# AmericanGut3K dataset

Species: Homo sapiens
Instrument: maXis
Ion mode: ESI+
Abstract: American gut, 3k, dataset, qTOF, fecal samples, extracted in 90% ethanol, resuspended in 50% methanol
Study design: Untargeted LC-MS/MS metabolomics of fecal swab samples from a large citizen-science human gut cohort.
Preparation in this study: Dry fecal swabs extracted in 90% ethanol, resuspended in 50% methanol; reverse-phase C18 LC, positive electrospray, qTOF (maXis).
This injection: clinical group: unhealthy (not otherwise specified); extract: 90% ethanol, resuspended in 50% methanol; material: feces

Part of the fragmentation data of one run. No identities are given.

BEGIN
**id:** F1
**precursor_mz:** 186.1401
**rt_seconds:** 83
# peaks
181.9536 / 98
179.9792 / 65
163.9299 / 57
161.9678 / 57
143.9589 / 82
141.9838 / 62
140.0432 / 50
139.0361 / 72
137.9868 / 65
128.9424 / 75
125.9790 / 57
119.9824 / 100
118.9441 / 82
117.9772 / 90
117.9370 / 45
116.9711 / 40
114.9615 / 67
END

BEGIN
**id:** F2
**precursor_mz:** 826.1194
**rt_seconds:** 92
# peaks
623.0457 / 18
622.3743 / 6
622.0279 / 100
602.0324 / 5
540.0040 / 9
472.0694 / 6
454.5179 / 8
415.0552 / 7
413.9784 / 7
393.9593 / 6
358.0506 / 6
351.9912 / 6
349.0239 / 8
333.9522 / 5
269.9384 / 6
259.0500 / 6
248.9731 / 6
226.9778 / 7
205.0947 / 33
189.0761 / 7
188.0692 / 19
146.0591 / 14
END

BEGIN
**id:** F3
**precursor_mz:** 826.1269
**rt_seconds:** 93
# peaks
747.0198 / 9
623.0370 / 24
622.2360 / 9
622.0297 / 100
621.7618 / 7
603.0146 / 10
542.0171 / 6
507.5547 / 7
501.9473 / 9
420.2487 / 8
415.9293 / 9
413.9718 / 8
381.4269 / 8
364.8310 / 6
305.3121 / 11
287.9460 / 8
268.9858 / 6
207.1191 / 6
206.1070 / 13
205.0913 / 20
189.0723 / 8
188.0692 / 26
END

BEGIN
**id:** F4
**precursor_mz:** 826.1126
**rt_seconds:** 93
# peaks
796.3882 / 4
766.0475 / 4
623.0212 / 9
622.0327 / 100
562.8569 / 5
540.0114 / 11
529.0566 / 5
496.4228 / 6
455.9835 / 6
415.9567 / 4
331.9538 / 5
290.0089 / 4
206.1027 / 4
205.0977 / 37
188.0707 / 19
146.0622 / 7
117.0694 / 5
END

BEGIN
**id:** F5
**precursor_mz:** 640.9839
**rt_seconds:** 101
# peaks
633.0123 / 57
606.8865 / 57
602.0243 / 100
580.5320 / 47
533.0319 / 49
517.9987 / 39
509.5731 / 59
470.1666 / 78
460.9278 / 41
441.1253 / 49
435.9929 / 49
396.8495 / 55
382.0147 / 45
378.0377 / 49
367.1131 / 49
308.0262 / 35
281.1729 / 51
267.9359 / 37
261.0550 / 45
210.0836 / 61
182.0500 / 47
170.9927 / 35
END

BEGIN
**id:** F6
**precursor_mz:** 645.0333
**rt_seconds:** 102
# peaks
643.2296 / 51
607.3115 / 60
582.5208 / 68
561.1465 / 51
551.0134 / 65
542.0114 / 49
523.4299 / 100
514.0399 / 62
489.1444 / 68
485.0885 / 57
398.9627 / 70
397.0485 / 43
361.9393 / 81
336.1115 / 43
330.0610 / 43
305.1501 / 46
297.7643 / 49
246.9487 / 62
244.0399 / 57
230.8329 / 49
END

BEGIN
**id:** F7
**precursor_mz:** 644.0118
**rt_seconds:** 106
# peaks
644.0087 / 100
641.5038 / 6
641.0035 / 16
640.9559 / 5
640.2366 / 4
603.0553 / 3
603.0273 / 3
602.0178 / 3
583.0257 / 3
438.1575 / 3
421.1411 / 4
406.9169 / 3
379.0313 / 3
373.9690 / 4
360.1030 / 3
351.0219 / 4
307.9972 / 3
299.1236 / 4
298.0336 / 6
269.0938 / 4
247.1276 / 4
196.8279 / 2
END

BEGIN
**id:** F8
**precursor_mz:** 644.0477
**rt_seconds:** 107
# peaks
641.5012 / 47
641.0106 / 55
620.9841 / 30
606.1230 / 32
602.1246 / 26
602.0198 / 100
540.0060 / 33
538.0273 / 28
502.2987 / 28
473.5634 / 24
455.9837 / 35
336.9350 / 28
332.9372 / 26
309.1646 / 25
301.1093 / 26
268.0722 / 32
233.9880 / 40
231.9741 / 27
212.9142 / 29
185.9587 / 27
168.0651 / 32
146.0628 / 26
END

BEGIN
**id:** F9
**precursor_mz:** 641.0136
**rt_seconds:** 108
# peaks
637.9668 / 73
622.0117 / 57
602.0222 / 54
575.9491 / 59
556.0464 / 54
544.3570 / 70
533.0253 / 62
522.0094 / 57
511.1128 / 76
489.9892 / 57
483.7773 / 78
377.1605 / 70
375.9451 / 84
374.1574 / 59
374.0716 / 51
325.0610 / 57
295.9514 / 100
293.9652 / 59
286.9302 / 95
277.0269 / 51
212.9184 / 51
196.9017 / 54
END

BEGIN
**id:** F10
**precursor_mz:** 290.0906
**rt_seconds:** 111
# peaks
290.0918 / 100
287.1449 / 31
280.9197 / 29
276.8614 / 20
275.0150 / 18
274.1117 / 48
268.1440 / 20
266.0232 / 23
245.1275 / 42
243.1077 / 27
239.0285 / 25
233.0913 / 31
231.1294 / 26
231.0899 / 90
231.0447 / 18
172.0870 / 31
143.1138 / 26
141.0689 / 28
132.1049 / 43
131.0653 / 26
83.0465 / 36
END

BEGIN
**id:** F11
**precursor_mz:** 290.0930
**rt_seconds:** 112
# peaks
290.0916 / 100
280.9112 / 12
271.7104 / 7
245.0934 / 7
242.1746 / 9
242.1218 / 8
233.0836 / 5
231.0838 / 77
203.1235 / 6
193.9893 / 8
192.9488 / 6
189.1148 / 5
181.0878 / 9
167.1015 / 7
151.0945 / 6
133.0544 / 5
106.0738 / 4
END

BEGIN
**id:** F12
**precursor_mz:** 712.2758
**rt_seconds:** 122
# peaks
712.2838 / 15
695.2712 / 13
694.2719 / 15
637.0215 / 16
501.0241 / 13
449.4465 / 9
437.1506 / 15
420.1674 / 9
419.1672 / 100
407.0568 / 13
405.0681 / 10
401.1369 / 11
349.0161 / 12
337.1515 / 10
319.0220 / 11
297.0770 / 13
222.0913 / 10
186.0786 / 19
168.0635 / 29
168.0061 / 10
138.0533 / 37
126.0531 / 15
END

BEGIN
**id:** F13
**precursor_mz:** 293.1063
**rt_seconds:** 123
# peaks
293.1064 / 100
272.9138 / 7
263.0922 / 20
262.0877 / 27
248.1288 / 13
244.0858 / 10
232.0695 / 6
231.0651 / 5
227.0599 / 6
223.0346 / 7
222.0651 / 8
198.0678 / 7
179.0307 / 8
178.0351 / 6
170.0972 / 7
166.0859 / 6
165.1003 / 5
144.9849 / 7
131.0754 / 5
120.0784 / 9
118.0666 / 7
86.0984 / 17
END

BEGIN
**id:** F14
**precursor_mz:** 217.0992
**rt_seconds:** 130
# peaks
217.0996 / 100
205.0377 / 11
198.0889 / 7
195.9440 / 7
171.0859 / 9
161.0596 / 6
145.0863 / 14
144.0801 / 70
143.9971 / 13
END

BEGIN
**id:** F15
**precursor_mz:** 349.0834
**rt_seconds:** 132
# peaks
349.0816 / 100
347.1599 / 12
333.1025 / 9
331.1306 / 24
324.9894 / 9
266.1182 / 13
237.0624 / 10
232.1468 / 9
229.9252 / 11
215.0986 / 11
209.0834 / 12
207.0537 / 10
203.0658 / 12
200.0714 / 11
199.1828 / 12
195.0412 / 9
151.0781 / 20
139.8730 / 10
124.0832 / 9
119.0873 / 10
97.0451 / 14
84.0043 / 14
END

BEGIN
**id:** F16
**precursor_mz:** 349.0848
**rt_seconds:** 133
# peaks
349.0833 / 100
330.1371 / 5
291.0762 / 11
273.0111 / 4
265.1080 / 5
265.0631 / 4
258.1245 / 4
244.1145 / 6
221.0705 / 6
218.9635 / 4
212.1089 / 6
178.0182 / 4
177.0464 / 10
175.0269 / 5
169.0351 / 5
155.0662 / 4
146.0918 / 4
133.0148 / 4
130.9684 / 4
115.0080 / 7
107.0515 / 4
98.0938 / 4
END

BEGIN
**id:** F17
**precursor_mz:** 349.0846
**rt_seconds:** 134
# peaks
349.0862 / 100
343.7432 / 3
298.8983 / 2
291.0745 / 12
286.1190 / 3
265.0971 / 6
249.0205 / 2
247.0860 / 3
239.0768 / 7
233.0669 / 2
221.0668 / 10
215.1358 / 4
210.0305 / 2
203.0556 / 4
195.0581 / 6
187.0268 / 3
182.0748 / 3
177.0460 / 14
163.0293 / 3
151.0271 / 3
115.0082 / 3
110.9773 / 3
END

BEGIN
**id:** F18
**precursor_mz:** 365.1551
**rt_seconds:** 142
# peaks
365.1562 / 90
363.1625 / 100
347.1619 / 4
305.1550 / 13
277.1123 / 4
157.1317 / 4
END

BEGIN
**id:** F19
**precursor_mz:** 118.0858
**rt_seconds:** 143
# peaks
118.0869 / 100
92.8302 / 11
END

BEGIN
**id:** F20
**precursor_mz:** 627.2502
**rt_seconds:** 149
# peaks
625.0353 / 18
624.0345 / 100
623.0281 / 12
560.0178 / 13
542.0082 / 17
480.0042 / 8
477.9970 / 9
477.5575 / 8
472.9860 / 8
472.2285 / 9
447.1249 / 8
417.1750 / 10
415.9808 / 8
409.1455 / 7
334.9744 / 7
318.9301 / 9
277.0773 / 12
269.0975 / 8
249.0798 / 6
248.9095 / 9
236.9451 / 8
194.9232 / 7
END

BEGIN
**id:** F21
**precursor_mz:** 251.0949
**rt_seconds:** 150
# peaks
251.0955 / 100
232.0428 / 4
220.0795 / 19
219.0682 / 4
216.0743 / 7
210.0722 / 6
206.0886 / 6
196.0563 / 4
193.0418 / 3
192.0589 / 5
188.1034 / 4
187.0954 / 3
185.1339 / 4
183.0570 / 7
179.0480 / 5
170.9169 / 3
170.0600 / 4
167.0917 / 4
158.1174 / 7
152.0334 / 5
149.0224 / 5
146.0684 / 4
END

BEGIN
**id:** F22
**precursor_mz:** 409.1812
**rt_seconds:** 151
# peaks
409.1817 / 67
407.1871 / 100
349.1797 / 15
END

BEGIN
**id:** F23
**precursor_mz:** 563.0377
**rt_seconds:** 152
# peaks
481.2698 / 10
311.0253 / 12
295.1534 / 7
295.0866 / 11
295.0043 / 14
294.0105 / 9
293.0143 / 100
271.0367 / 8
251.0958 / 5
185.0954 / 5
END

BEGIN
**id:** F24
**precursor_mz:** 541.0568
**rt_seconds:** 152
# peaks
273.0314 / 6
272.0326 / 17
271.0311 / 100
156.0117 / 59
END

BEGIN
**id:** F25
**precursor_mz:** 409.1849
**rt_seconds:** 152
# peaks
409.1871 / 11
407.1880 / 100
349.1810 / 10
END

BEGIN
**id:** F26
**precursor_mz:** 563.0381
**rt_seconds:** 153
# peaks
561.2469 / 6
481.2561 / 6
311.0206 / 13
295.1649 / 4
295.0087 / 8
294.0157 / 13
293.0125 / 100
END

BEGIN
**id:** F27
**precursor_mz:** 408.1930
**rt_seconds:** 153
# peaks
408.1896 / 100
350.1859 / 10
349.1845 / 73
261.1513 / 3
120.0780 / 5
END

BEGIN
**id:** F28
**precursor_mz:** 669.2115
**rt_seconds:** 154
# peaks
405.1279 / 4
400.1858 / 14
399.1884 / 61
399.1344 / 13
384.2160 / 5
367.2268 / 5
354.1835 / 6
353.1737 / 7
323.1693 / 8
316.0808 / 6
273.0302 / 9
272.0326 / 24
271.0303 / 100
268.0933 / 5
255.1160 / 5
236.1256 / 4
235.1169 / 15
216.0376 / 6
207.0947 / 6
182.0994 / 4
156.0134 / 44
123.1207 / 6
END

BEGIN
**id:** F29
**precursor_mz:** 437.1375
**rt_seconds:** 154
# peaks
437.1386 / 100
435.2025 / 2
434.1811 / 1
393.1491 / 1
379.1310 / 10
335.1556 / 1
329.0381 / 1
321.1207 / 2
292.0833 / 1
291.0742 / 1
251.0821 / 5
247.0873 / 2
246.1518 / 1
211.0469 / 1
210.0755 / 2
207.0521 / 4
204.0318 / 2
189.0429 / 2
177.0458 / 3
145.0111 / 1
136.0769 / 1
107.0597 / 1
END

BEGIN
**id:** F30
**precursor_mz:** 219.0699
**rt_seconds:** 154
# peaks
219.0709 / 100
207.0543 / 5
203.0634 / 4
196.0587 / 4
191.0744 / 13
190.0678 / 47
184.0504 / 4
181.0642 / 15
181.0371 / 8
177.0585 / 4
168.0558 / 53
168.0172 / 5
161.0644 / 14
155.0474 / 13
154.0573 / 5
148.1151 / 4
148.0555 / 5
146.0429 / 15
139.0534 / 12
126.0428 / 13
116.9637 / 4
103.0357 / 5
END
